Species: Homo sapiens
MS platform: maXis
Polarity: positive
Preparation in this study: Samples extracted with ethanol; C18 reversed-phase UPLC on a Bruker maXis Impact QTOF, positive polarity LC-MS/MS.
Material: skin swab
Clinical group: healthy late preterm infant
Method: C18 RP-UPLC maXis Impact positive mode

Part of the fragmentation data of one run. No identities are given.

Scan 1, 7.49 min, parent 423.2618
89.063;3,
133.089;2,
134.988;12,
152.999;49,
154.002;2,
162.983;35,
180.994;100,
181.998;4,
199.005;16,
237.058;4

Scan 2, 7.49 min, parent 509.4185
71.089;10,
85.104;14,
89.063;81,
133.090;100,
177.116;45,
274.186;12,
296.201;50,
296.702;18,
327.208;10,
507.323;21

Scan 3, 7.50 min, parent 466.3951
71.088;12,
85.105;27,
89.063;100,
133.090;99,
177.116;33,
180.994;32,
195.130;10,
239.158;10,
252.174;20,
283.181;10

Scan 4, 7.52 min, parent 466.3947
71.089;16,
85.105;21,
89.063;92,
133.089;100,
177.117;29,
180.994;21,
183.217;9,
195.131;10,
252.172;8,
283.182;15

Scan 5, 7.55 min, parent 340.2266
105.037;17,
163.077;17,
207.058;15,
227.108;12,
233.074;15,
251.086;25,
277.103;20,
298.283;15,
318.213;10,
340.226;100

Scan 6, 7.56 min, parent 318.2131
149.064;23,
161.069;20,
163.032;17,
183.084;21,
205.095;20,
207.056;27,
233.075;25,
251.087;39,
277.102;18,
318.214;100

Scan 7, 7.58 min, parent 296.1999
161.068;40,
163.031;29,
181.042;21,
183.082;29,
205.096;30,
207.058;39,
233.075;26,
251.087;56,
277.103;41,
296.198;100

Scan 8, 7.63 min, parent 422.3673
85.103;10,
89.063;83,
133.090;64,
134.986;13,
153.000;39,
162.983;33,
177.118;21,
180.995;100,
199.005;17,
239.154;10

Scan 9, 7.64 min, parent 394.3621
71.088;14,
85.103;23,
89.062;100,
133.091;90,
151.103;31,
177.114;25,
195.127;60,
377.334;19

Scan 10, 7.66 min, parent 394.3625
71.089;25,
89.063;98,
133.088;91,
151.098;42,
195.128;100,
377.338;40,
391.767;39

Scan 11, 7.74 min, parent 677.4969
337.111;6,
338.114;2,
365.145;16,
366.149;3,
675.458;1,
677.497;100

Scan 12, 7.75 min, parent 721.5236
719.494;1,
721.522;100

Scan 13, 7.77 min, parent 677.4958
337.112;6,
338.114;1,
365.143;14,
366.149;3,
631.399;1,
675.420;1,
675.474;1,
677.495;100

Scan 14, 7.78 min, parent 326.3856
184.210;2,
186.226;17,
187.228;3,
189.047;2,
197.017;1,
205.092;2,
207.060;1,
277.109;1,
326.385;100

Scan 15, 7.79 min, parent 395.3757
95.089;31,
105.072;41,
117.070;22,
131.089;27,
133.104;53,
145.105;100,
147.120;77,
157.102;25,
159.121;83,
395.376;72

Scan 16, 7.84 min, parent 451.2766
89.061;7,
133.088;7,
205.164;15,
229.158;12,
233.157;6,
383.331;6,
395.204;7,
435.337;13,
449.260;7,
451.274;100

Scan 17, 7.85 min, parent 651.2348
337.112;100,
338.114;24,
339.119;3,
647.475;2,
648.485;11,
649.452;5

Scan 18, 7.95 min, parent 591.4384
393.360;2,
411.371;100,
412.375;30,
413.377;4,
429.384;3,
589.440;63

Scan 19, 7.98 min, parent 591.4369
157.103;1,
393.358;2,
411.371;100,
412.375;33,
413.378;4,
429.380;4,
430.386;2,
589.440;38

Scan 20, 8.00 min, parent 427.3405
133.103;5,
145.108;5,
173.137;5,
225.169;5,
340.269;5,
381.325;23,
382.322;9,
409.350;5,
425.352;5,
427.346;100

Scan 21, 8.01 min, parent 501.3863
95.089;1,
154.086;1,
415.186;1,
499.376;3,
501.386;100

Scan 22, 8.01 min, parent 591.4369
411.370;41,
412.373;16,
413.377;2,
429.379;2,
589.440;100

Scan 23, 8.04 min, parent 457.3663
147.120;3,
215.146;5,
419.337;4,
421.355;36,
422.361;11,
437.352;13,
439.369;12,
440.368;6,
455.360;70,
457.360;100

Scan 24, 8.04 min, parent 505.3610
156.081;2,
199.100;2,
337.167;2,
501.391;2,
502.387;29,
503.393;16,
505.360;100

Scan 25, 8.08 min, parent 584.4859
89.063;45,
133.090;87,
177.113;100,
267.156;41,
371.236;46,
582.394;41

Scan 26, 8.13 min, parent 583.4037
89.062;2,
113.135;2,
117.095;3,
133.090;7,
580.389;5,
580.901;2,
581.304;2,
581.409;2,
583.403;100

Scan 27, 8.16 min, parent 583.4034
133.088;2,
267.166;3,
337.115;2,
558.029;2,
580.904;2,
581.405;5,
583.404;100

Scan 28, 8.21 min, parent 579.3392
180.992;41,
199.005;9,
216.994;9,
235.004;33,
237.057;8,
244.990;22,
263.000;100,
264.003;9,
319.063;15,
449.201;8

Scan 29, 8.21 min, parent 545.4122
337.113;15,
338.113;3,
542.422;3,
543.395;7,
545.411;100

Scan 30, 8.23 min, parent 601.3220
179.071;12,
259.038;15,
315.103;38,
316.106;6,
471.185;9,
499.251;11,
527.247;16,
545.257;16,
546.263;5,
601.322;100

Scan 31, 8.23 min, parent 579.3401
180.993;47,
199.004;10,
219.010;8,
235.004;34,
237.057;8,
244.989;17,
262.999;100,
264.004;11,
319.063;15,
449.201;8

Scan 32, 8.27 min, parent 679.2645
337.030;6,
337.112;48,
338.111;10,
365.142;100,
366.145;23,
393.089;11,
581.254;56,
582.260;20,
637.317;36,
638.319;15

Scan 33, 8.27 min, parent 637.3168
147.119;5,
337.030;21,
393.093;36,
394.098;6,
525.189;31,
526.193;8,
581.253;100,
582.257;31,
583.259;8,
637.317;41

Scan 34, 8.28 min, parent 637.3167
147.118;8,
337.030;30,
393.093;46,
394.098;7,
469.127;6,
525.190;36,
526.196;9,
581.253;100,
582.257;36,
637.316;34

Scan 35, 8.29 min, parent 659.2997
177.114;2,
601.330;2,
657.410;2,
657.463;13,
659.298;100

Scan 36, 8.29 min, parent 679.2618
337.110;46,
338.113;6,
365.143;100,
366.147;22,
393.096;5,
525.188;5,
581.253;25,
582.255;9,
637.316;17,
638.318;6

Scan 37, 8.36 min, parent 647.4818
89.061;1,
337.026;1,
337.111;67,
338.114;7,
645.438;3,
647.481;100

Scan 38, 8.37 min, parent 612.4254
259.042;2,
283.269;2,
315.101;2,
317.179;2,
389.185;2,
389.266;1,
609.411;4,
609.900;1,
610.393;1,
612.424;100

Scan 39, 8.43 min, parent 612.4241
283.271;4,
427.362;2,
451.284;3,
459.280;4,
505.286;4,
507.279;3,
590.305;2,
609.345;3,
609.426;4,
612.424;100

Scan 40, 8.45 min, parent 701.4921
337.111;4,
365.138;2,
699.448;2,
699.489;2,
701.492;100

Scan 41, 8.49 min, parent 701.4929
337.110;9,
365.140;7,
384.328;4,
701.494;100

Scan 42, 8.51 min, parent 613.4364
337.104;2,
611.414;26,
611.918;19,
613.440;100

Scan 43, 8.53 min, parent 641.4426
117.095;5,
325.197;4,
337.108;9,
638.380;2,
638.424;3,
639.433;5,
641.444;100

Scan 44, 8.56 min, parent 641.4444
117.093;1,
305.165;2,
325.206;2,
326.202;2,
337.107;3,
563.396;1,
638.432;1,
639.424;3,
641.445;100

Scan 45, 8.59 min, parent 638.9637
117.091;83,
157.106;40,
175.133;52,
325.204;77,
337.110;100,
389.252;67,
447.297;53,
621.435;38,
637.368;45

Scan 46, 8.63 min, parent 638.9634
313.211;51,
325.205;100,
337.104;85,
389.249;46,
635.428;56,
636.412;48,
637.432;61

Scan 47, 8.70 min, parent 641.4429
325.202;13,
638.516;4,
639.426;7,
641.444;100

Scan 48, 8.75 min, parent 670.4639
117.091;2,
325.204;2,
365.138;2,
667.416;4,
667.524;4,
668.421;2,
670.466;100

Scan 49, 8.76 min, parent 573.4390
261.113;7,
337.114;10,
338.115;4,
573.442;100

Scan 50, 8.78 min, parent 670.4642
117.093;3,
175.138;1,
313.197;1,
389.259;1,
505.333;1,
667.413;3,
667.524;2,
668.385;1,
668.501;1,
670.466;100

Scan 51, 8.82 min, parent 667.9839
157.107;59,
175.138;71,
186.132;77,
215.144;59,
353.021;62,
365.142;56,
447.298;69,
505.343;72,
664.471;60,
665.469;100

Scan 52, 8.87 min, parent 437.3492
95.084;2,
135.120;2,
137.134;2,
173.136;1,
419.334;3,
437.349;100

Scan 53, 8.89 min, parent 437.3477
109.102;3,
123.119;3,
135.118;4,
149.097;6,
177.167;4,
191.179;3,
233.195;3,
287.240;4,
419.339;3,
437.347;100

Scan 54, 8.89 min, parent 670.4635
365.142;2,
407.206;2,
667.409;9,
667.509;2,
668.399;3,
670.462;100

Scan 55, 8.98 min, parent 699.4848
175.135;2,
186.127;1,
233.179;1,
337.105;2,
389.256;1,
447.296;1,
505.342;2,
697.489;1,
697.531;1,
699.484;100

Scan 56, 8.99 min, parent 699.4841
117.092;1,
175.134;1,
331.213;1,
337.107;2,
389.258;2,
447.296;2,
563.379;1,
697.481;1,
699.485;100

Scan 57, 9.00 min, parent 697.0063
117.094;51,
186.122;72,
337.106;58,
389.254;60,
447.297;60,
505.342;39,
563.386;73,
679.471;47,
693.467;100,
694.473;42

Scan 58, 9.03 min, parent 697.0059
117.095;49,
175.134;54,
186.123;34,
337.111;48,
447.290;51,
505.351;47,
506.360;34,
693.459;100,
694.464;70,
695.474;55

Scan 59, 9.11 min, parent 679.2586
337.109;56,
338.112;8,
364.361;11,
365.140;100,
366.144;23,
381.389;38,
645.637;35,
646.642;13,
663.649;7,
677.447;7

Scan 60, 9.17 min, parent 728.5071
117.092;1,
157.105;1,
186.124;1,
337.110;1,
389.259;1,
447.298;2,
563.380;1,
621.426;1,
725.414;1,
728.505;100

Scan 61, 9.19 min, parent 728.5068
117.093;2,
233.180;1,
371.244;1,
389.250;1,
447.296;2,
505.336;2,
621.420;1,
725.451;1,
725.490;1,
728.506;100

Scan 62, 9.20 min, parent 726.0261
175.136;61,
186.126;62,
313.202;47,
389.257;52,
447.303;100,
505.346;53,
563.389;63,
723.407;52,
724.410;60,
724.473;97

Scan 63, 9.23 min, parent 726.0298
117.094;39,
157.105;33,
337.109;100,
389.258;27,
447.301;38,
505.344;43,
563.391;28,
621.437;23,
679.466;27,
724.476;26

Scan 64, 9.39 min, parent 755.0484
117.090;52,
175.136;56,
233.181;51,
244.169;39,
331.209;41,
337.112;51,
389.256;48,
448.304;52,
505.342;71,
621.425;100

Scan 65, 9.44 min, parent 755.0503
117.092;55,
157.106;69,
175.135;50,
186.126;43,
233.175;62,
389.260;100,
447.302;98,
563.381;65,
621.428;42,
679.475;80

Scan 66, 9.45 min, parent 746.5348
115.078;65,
117.092;73,
175.135;53,
389.256;64,
447.297;100,
505.338;79,
563.381;64,
621.425;54,
679.471;43,
737.511;40

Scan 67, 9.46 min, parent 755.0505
115.076;75,
117.093;68,
186.126;100,
337.105;51,
389.255;54,
447.295;70,
505.337;88,
621.417;62,
679.470;78,
752.511;48

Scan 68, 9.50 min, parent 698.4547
384.323;5,
675.457;5,
676.465;5,
698.457;100

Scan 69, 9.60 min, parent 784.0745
115.076;61,
117.094;100,
157.125;82,
175.135;67,
233.178;55,
389.253;69,
447.298;98,
505.338;64,
563.385;57,
621.422;80

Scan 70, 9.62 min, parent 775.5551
117.093;96,
175.136;61,
389.253;68,
445.286;33,
447.299;92,
505.340;100,
563.382;75,
621.424;60,
679.464;63,
737.510;54

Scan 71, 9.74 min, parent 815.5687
99.083;3,
117.091;2,
337.110;2,
447.302;3,
583.390;2,
634.577;3,
652.587;2,
815.566;100

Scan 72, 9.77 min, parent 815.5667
117.093;2,
175.135;2,
389.259;2,
447.292;2,
448.306;2,
505.342;2,
563.375;1,
621.431;2,
679.467;1,
815.568;100

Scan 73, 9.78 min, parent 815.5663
157.104;2,
175.138;1,
186.127;1,
337.108;1,
447.298;1,
467.311;1,
505.345;2,
563.380;2,
621.431;2,
815.567;100

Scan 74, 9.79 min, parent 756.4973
337.110;6,
734.000;5,
756.495;100

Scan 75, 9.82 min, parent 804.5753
117.093;77,
175.135;68,
389.253;85,
447.297;100,
505.338;76,
563.383;79,
621.422;82,
679.470;57,
737.511;42,
795.551;40

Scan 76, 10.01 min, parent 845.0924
233.181;1,
447.291;3,
505.345;1,
563.390;2,
621.435;1,
679.465;2,
737.515;2,
795.555;1,
843.579;14,
845.090;100

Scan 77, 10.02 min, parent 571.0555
155.079;3,
174.072;4,
203.095;5,
204.091;3,
232.114;3,
233.110;3,
249.063;3,
337.105;3,
571.056;100

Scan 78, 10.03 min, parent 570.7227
138.093;3,
174.073;9,
175.074;4,
249.070;5,
261.135;4,
337.108;4,
423.196;3,
447.291;4,
568.519;3,
570.723;100

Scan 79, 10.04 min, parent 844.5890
337.107;2,
505.339;2,
564.391;2,
679.456;1,
844.587;100

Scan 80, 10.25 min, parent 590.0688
174.072;4,
203.092;4,
249.069;2,
262.137;2,
481.233;2,
539.287;2,
559.028;2,
590.070;100

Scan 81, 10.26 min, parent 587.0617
155.079;23,
175.093;27,
203.096;53,
233.113;20,
249.064;20,
261.137;27,
438.791;20,
455.987;20,
505.338;28,
558.021;100

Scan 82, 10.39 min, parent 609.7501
117.092;2,
157.124;2,
174.072;2,
203.094;1,
351.230;2,
380.247;2,
389.250;2,
447.289;2,
505.334;1,
609.751;100

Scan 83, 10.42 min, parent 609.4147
174.072;2,
184.076;2,
203.098;2,
204.091;2,
249.062;3,
261.143;2,
447.291;2,
505.339;2,
563.389;2,
609.416;100

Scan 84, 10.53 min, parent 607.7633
117.095;72,
174.076;58,
175.072;58,
175.131;60,
203.094;65,
232.115;100,
389.249;58,
505.340;58,
605.437;63

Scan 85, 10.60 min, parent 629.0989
174.075;2,
351.228;2,
389.254;3,
409.271;2,
429.284;2,
438.285;2,
496.331;2,
505.333;2,
621.419;2,
629.098;100

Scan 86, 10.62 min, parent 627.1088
447.302;3,
477.996;5,
479.990;4,
505.339;4,
542.018;11,
560.033;4,
563.383;3,
623.033;12,
624.038;100,
625.040;18

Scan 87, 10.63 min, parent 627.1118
174.074;4,
203.093;4,
409.776;3,
505.333;3,
542.020;9,
560.021;3,
563.384;3,
623.037;9,
624.037;100,
625.041;14

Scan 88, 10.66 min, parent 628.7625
174.072;3,
175.069;2,
203.095;2,
380.248;2,
389.254;2,
409.273;3,
438.288;2,
447.301;2,
621.424;2,
628.763;100

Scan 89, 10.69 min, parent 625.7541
393.973;5,
475.999;4,
477.992;7,
540.011;15,
541.010;9,
558.021;7,
559.024;4,
622.033;92,
623.035;100,
624.037;19

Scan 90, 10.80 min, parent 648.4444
337.107;38,
338.108;6,
389.252;5,
467.310;6,
648.443;100

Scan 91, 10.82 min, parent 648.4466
337.107;23,
338.106;3,
389.255;2,
447.297;4,
496.336;2,
503.329;2,
505.332;2,
563.382;3,
621.425;2,
648.444;100

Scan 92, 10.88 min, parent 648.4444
117.091;2,
337.108;10,
389.251;2,
409.267;3,
447.293;2,
467.312;2,
505.342;3,
563.383;3,
621.425;3,
648.446;100

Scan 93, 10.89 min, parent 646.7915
174.074;48,
232.113;42,
337.106;100,
389.252;55,
438.289;35,
447.297;42,
467.313;53,
505.335;56,
563.382;53,
621.424;58

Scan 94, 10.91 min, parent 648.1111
313.199;2,
337.106;5,
389.253;2,
409.268;3,
438.291;2,
447.295;4,
496.335;2,
505.341;4,
621.419;3,
648.110;100

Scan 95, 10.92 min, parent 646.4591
174.075;67,
232.113;66,
337.104;57,
351.229;52,
380.246;62,
389.256;77,
409.268;100,
447.292;97,
496.334;96,
563.377;81

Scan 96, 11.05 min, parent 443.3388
441.324;6,
443.337;100

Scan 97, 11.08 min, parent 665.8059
313.203;59,
380.249;99,
438.297;91,
447.293;73,
467.318;81,
467.809;83,
496.335;70,
505.338;65,
563.372;60,
663.468;100

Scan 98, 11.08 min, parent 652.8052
108.086;11,
137.109;15,
175.132;8,
337.107;100,
338.111;26,
447.297;8,
505.336;7,
621.423;12,
649.118;12,
649.435;13

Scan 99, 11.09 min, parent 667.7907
175.135;2,
371.245;2,
380.251;2,
389.252;3,
409.271;3,
438.289;2,
447.294;4,
467.314;5,
505.338;3,
667.793;100

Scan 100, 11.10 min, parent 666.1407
186.124;62,
389.252;42,
409.271;60,
438.285;44,
447.292;65,
467.317;100,
496.331;87,
505.339;75,
563.382;50,
621.420;77
